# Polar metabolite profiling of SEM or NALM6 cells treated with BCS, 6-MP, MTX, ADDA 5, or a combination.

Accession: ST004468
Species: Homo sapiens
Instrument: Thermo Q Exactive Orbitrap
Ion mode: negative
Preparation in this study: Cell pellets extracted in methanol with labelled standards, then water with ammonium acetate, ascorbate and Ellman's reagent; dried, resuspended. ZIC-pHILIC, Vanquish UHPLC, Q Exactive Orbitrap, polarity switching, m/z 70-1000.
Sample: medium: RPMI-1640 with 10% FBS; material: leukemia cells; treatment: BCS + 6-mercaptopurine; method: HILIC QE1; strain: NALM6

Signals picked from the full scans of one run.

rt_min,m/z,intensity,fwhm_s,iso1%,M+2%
6.71,277.038,1.1e6,3,24,75
6.71,418.996,1.1e6,3,-,-
6.71,365.084,1.0e6,3,-,-
6.71,351.055,1.0e6,3,-,-
6.71,262.062,1.0e6,3,-,-
6.71,233.031,9.2e5,3,-,-
6.71,246.062,9.1e5,3,-,-
6.71,328.061,9.0e5,4,31,-
6.71,343.035,8.9e5,4,-,-
6.71,113.025,8.6e5,11,-,-
6.71,192.023,8.6e5,11,-,-
6.71,170.994,8.2e5,10,-,-
6.71,375.034,8.2e5,3,-,-
6.71,135.020,8.1e5,5,-,-
6.71,515.036,7.8e5,5,-,-
6.71,391.002,7.6e5,3,-,-
6.71,119.035,7.1e5,11,-,-
6.71,305.033,7.1e5,3,-,-
6.71,365.013,6.7e5,3,-,-
6.71,234.062,6.5e5,3,-,-
6.71,293.069,6.4e5,4,-,-
6.71,346.079,6.2e5,4,-,-
6.71,446.992,6.0e5,4,-,-
6.71,276.073,5.4e5,4,-,-
6.71,393.041,5.3e5,4,-,-
6.71,242.176,5.1e5,3,-,-
6.71,294.084,5.0e5,4,-,-
6.71,351.003,4.8e5,7,-,-
6.71,305.024,4.7e5,6,-,-
6.74,163.018,2.5e6,8,-,-
6.74,163.031,1.7e6,10,-,-
6.74,134.989,9.3e5,11,-,-
6.74,103.007,6.7e5,10,-,-
6.77,349.040,5.4e6,6,-,-
6.77,135.025,5.1e6,11,-,-
6.77,321.045,4.8e6,6,12,8
6.77,135.037,3.3e6,10,-,-
6.77,338.062,2.7e6,6,-,-
6.77,310.067,2.7e6,3,-,-
6.77,261.062,2.3e6,6,-,-
6.77,250.065,2.1e6,6,-,-
6.77,226.047,1.7e6,8,-,-
6.77,163.034,1.6e6,10,-,-
6.77,487.041,1.5e6,3,21,-
6.77,295.013,1.5e6,3,-,-
6.77,356.111,1.4e6,3,13,-
6.77,245.972,1.4e6,3,-,-
6.77,307.990,1.4e6,6,26,-
6.77,274.058,1.2e6,8,-,-
6.77,365.054,1.2e6,6,-,-
6.77,418.997,1.1e6,6,-,-
6.77,307.030,9.4e5,6,-,-
6.77,305.033,8.8e5,3,-,-
6.77,103.000,8.8e5,5,-,-
6.77,293.069,8.3e5,3,-,-
6.77,432.081,8.2e5,6,-,-
6.77,377.034,8.0e5,6,-,-
6.77,336.021,7.2e5,6,-,-
6.77,376.050,7.1e5,4,-,-
6.77,595.110,7.0e5,8,9,-
6.77,515.036,6.7e5,6,-,-
6.77,219.051,6.6e5,10,-,-
6.77,215.068,6.5e5,8,-,-
6.77,291.073,6.4e5,6,-,-
6.77,405.068,6.3e5,6,-,-
6.77,371.029,6.1e5,6,-,-
6.77,122.991,6.0e5,11,-,-
6.77,446.991,6.0e5,6,-,-
6.77,303.037,5.9e5,6,-,-
6.77,263.078,5.8e5,6,-,-
6.77,353.019,5.7e5,4,-,-
6.77,346.079,5.6e5,4,-,-
6.77,311.089,5.5e5,6,-,-
6.77,353.009,5.5e5,6,-,-
6.77,391.001,5.3e5,8,-,-
6.77,183.030,5.2e5,11,-,-
6.77,606.975,5.1e5,10,-,-
6.77,275.980,4.8e5,6,-,-
6.77,351.013,4.5e5,6,-,-
6.79,141.019,6.3e6,11,-,-
6.79,89.025,3.9e6,13,-,-
6.79,127.004,3.8e6,13,-,-
6.79,117.019,3.2e6,13,-,-
6.79,138.986,2.6e6,11,-,-
6.79,153.020,2.6e6,11,-,-
6.79,175.025,2.5e6,11,-,-
6.79,165.067,2.1e6,10,-,-
6.79,167.005,2.0e6,11,-,-
6.79,138.002,1.7e6,11,-,-
6.79,151.051,1.7e6,11,-,-
6.79,206.031,1.6e6,11,-,-
6.79,209.031,1.5e6,11,-,-
6.79,212.005,1.2e6,10,-,-
6.79,85.004,1.1e6,53,-,-
6.79,323.062,1.0e6,6,-,-
6.79,121.041,9.8e5,11,-,-
6.79,83.014,8.9e5,11,-,-
6.79,183.078,8.8e5,10,-,-
6.79,88.041,8.4e5,11,-,-
6.79,124.988,7.6e5,8,-,-
6.79,165.049,7.5e5,10,-,-
6.79,248.078,7.5e5,8,-,-
6.79,129.031,7.2e5,10,-,-
6.79,271.068,6.9e5,8,-,-
6.79,185.969,6.5e5,10,-,-
6.79,212.057,6.4e5,10,-,-
6.79,217.036,6.1e5,11,-,-
6.79,114.020,6.0e5,58,-,-
6.79,274.001,5.9e5,6,-,-
6.79,198.004,5.4e5,11,-,-
6.79,161.026,5.3e5,10,-,-
6.79,157.124,5.2e5,11,-,-
6.79,184.025,4.8e5,8,-,-
6.79,182.046,4.8e5,11,-,-
6.79,350.993,4.7e5,5,-,-
6.79,170.046,4.6e5,11,-,-
6.82,327.058,7.0e6,6,13,-
6.82,357.058,6.5e6,5,15,4
6.82,263.058,6.4e6,3,12,-
6.82,138.020,5.6e6,58,-,-
6.82,341.019,5.4e6,6,11,-
6.82,133.015,5.4e6,13,-,-
6.82,363.038,4.0e6,6,-,-
6.82,431.078,3.9e6,6,-,-
6.82,174.041,3.8e6,11,-,-
6.82,369.014,3.4e6,5,10,-
6.82,291.054,3.0e6,3,13,-
6.82,106.996,2.9e6,11,-,-
6.82,259.985,2.8e6,6,-,-
6.82,364.991,2.8e6,6,-,-
6.82,123.999,2.7e6,11,-,-
6.82,330.047,2.7e6,6,16,-
6.82,341.975,2.5e6,5,-,-
6.82,258.985,2.5e6,8,-,-
6.82,355.052,2.3e6,6,-,-
6.82,181.992,2.3e6,11,-,-
6.82,71.014,2.1e6,13,-,-
6.82,323.008,2.1e6,6,-,-
6.82,382.966,1.9e6,6,15,-
6.82,273.073,1.8e6,6,-,-
6.82,465.070,1.7e6,6,17,-
6.82,229.959,1.7e6,6,-,-
6.82,437.075,1.7e6,6,-,-
6.82,353.054,1.6e6,3,3,-
6.82,277.057,1.6e6,5,-,-
6.82,80.965,1.6e6,11,-,-
6.82,230.067,1.5e6,8,-,-
6.82,255.233,1.5e6,8,18,-
6.82,305.033,1.4e6,3,-,-
6.82,247.046,1.4e6,8,-,-
6.82,277.038,1.3e6,3,-,-
6.82,229.987,1.2e6,6,-,-
6.82,100.041,1.2e6,11,-,-
6.82,161.010,1.2e6,11,-,-
6.82,262.063,1.2e6,6,-,-
6.82,168.984,1.1e6,11,-,-
6.82,308.982,1.1e6,5,-,-
6.82,362.042,1.1e6,3,-,-
6.82,426.938,1.1e6,6,-,-
6.82,276.988,1.1e6,5,-,-
6.82,283.265,9.9e5,5,-,-
6.82,189.041,9.6e5,11,-,-
6.82,157.012,9.5e5,10,-,-
6.82,292.068,9.0e5,6,-,-
6.82,247.027,8.2e5,4,-,-
6.82,103.008,8.0e5,6,-,-
6.82,302.053,8.0e5,8,-,-
6.82,123.015,7.9e5,13,-,-
6.82,148.033,7.8e5,13,-,-
6.82,229.977,7.6e5,11,-,-
6.82,271.058,7.5e5,6,-,-
6.82,380.987,7.4e5,5,-,-
6.82,291.975,6.8e5,5,-,-
6.82,290.058,6.7e5,3,-,-
6.82,260.993,6.6e5,6,-,-
6.82,160.025,6.6e5,5,-,-
6.82,76.970,6.5e5,11,-,-
6.82,279.069,6.5e5,6,-,-
6.82,350.043,6.4e5,3,-,-
6.82,158.046,6.3e5,6,-,-
6.82,381.004,6.2e5,5,-,-
6.82,256.047,6.1e5,3,-,-
6.82,299.035,5.9e5,5,-,-
6.82,72.993,5.8e5,16,-,-
6.82,189.021,5.5e5,11,-,-
6.82,116.983,5.5e5,10,-,-
6.82,242.177,5.5e5,8,-,-
6.82,373.948,5.4e5,5,-,-
6.82,249.043,5.3e5,3,-,-
6.82,285.073,5.2e5,5,-,-
6.82,259.046,5.1e5,8,-,-
6.82,464.073,5.1e5,5,-,-
6.82,248.973,5.0e5,4,-,-
6.82,204.015,4.9e5,6,-,-
6.82,235.046,4.9e5,4,-,-
6.82,305.052,4.5e5,6,-,-
6.93,278.057,6.8e6,3,-,-
6.93,309.064,6.2e6,4,8,-
6.93,181.072,5.4e6,16,-,-
6.93,320.063,4.1e6,3,-,-
